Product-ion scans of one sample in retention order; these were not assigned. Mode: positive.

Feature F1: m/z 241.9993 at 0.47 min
84.960 = 3,
98.979 = 3,
108.964 = 6,
123.013 = 2,
126.972 = 4,
134.998 = 4,
144.983 = 3,
153.009 = 15,
154.013 = 3,
155.008 = 3,
162.994 = 33,
163.995 = 4,
164.991 = 4,
181.003 = 3,
182.963 = 4,
190.989 = 5,
191.989 = 3,
198.995 = 3,
200.973 = 9,
218.984 = 100,
219.985 = 19,
220.982 = 18,
242.000 = 5

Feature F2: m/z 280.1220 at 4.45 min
123.068 = 5,
148.061 = 23,
164.015 = 5,
179.037 = 5,
196.066 = 100,
197.063 = 5,
198.062 = 5,
262.114 = 7,
280.123 = 89

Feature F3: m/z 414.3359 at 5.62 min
98.096 = 14,
414.336 = 100

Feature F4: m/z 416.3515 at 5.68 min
98.096 = 11,
416.352 = 100

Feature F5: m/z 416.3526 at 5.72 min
98.096 = 11,
416.353 = 100

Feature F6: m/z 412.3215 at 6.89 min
98.096 = 12,
412.320 = 100

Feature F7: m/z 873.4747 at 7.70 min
168.043 = 19,
170.039 = 4,
196.133 = 18,
213.160 = 5,
214.144 = 15,
224.105 = 16,
226.102 = 3,
231.171 = 2,
275.116 = 3,
293.126 = 3,
401.221 = 55,
402.224 = 10,
403.218 = 15,
419.231 = 96,
420.234 = 19,
421.229 = 26,
422.233 = 3,
437.242 = 100,
438.245 = 20,
439.240 = 28,
440.243 = 3

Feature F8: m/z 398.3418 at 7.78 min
98.097 = 14,
398.342 = 100

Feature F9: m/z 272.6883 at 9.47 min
130.064 = 3,
157.091 = 6,
158.096 = 5,
163.088 = 7,
170.096 = 5,
178.113 = 3,
182.098 = 3,
186.127 = 100,
187.131 = 5,
198.123 = 4

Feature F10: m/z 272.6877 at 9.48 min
117.057 = 5,
144.084 = 3,
157.087 = 4,
158.094 = 3,
163.090 = 3,
170.097 = 5,
171.105 = 3,
186.128 = 100

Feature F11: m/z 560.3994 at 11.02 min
214.159 = 16,
371.245 = 4,
372.257 = 2,
387.279 = 100,
388.282 = 17,
544.369 = 6,
560.400 = 22

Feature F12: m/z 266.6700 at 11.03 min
91.056 = 17,
94.066 = 25,
134.099 = 43,
181.085 = 30,
203.098 = 19,
211.111 = 100,
231.129 = 17,
260.134 = 23

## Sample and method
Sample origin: Streptomyces sp. BRA-346
Instrument: ESI-qQTOF Impact II
This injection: extract: ethyl acetate crude extract; method: positive mode UPLC-MS/MS; medium: A1
Study: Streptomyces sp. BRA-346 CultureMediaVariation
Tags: Marine Bacteria, Epoxyketone peptides, Proteasome inhibitors, Lipopeptides, Metabolomics, NP3_MS_Workflow
MassIVE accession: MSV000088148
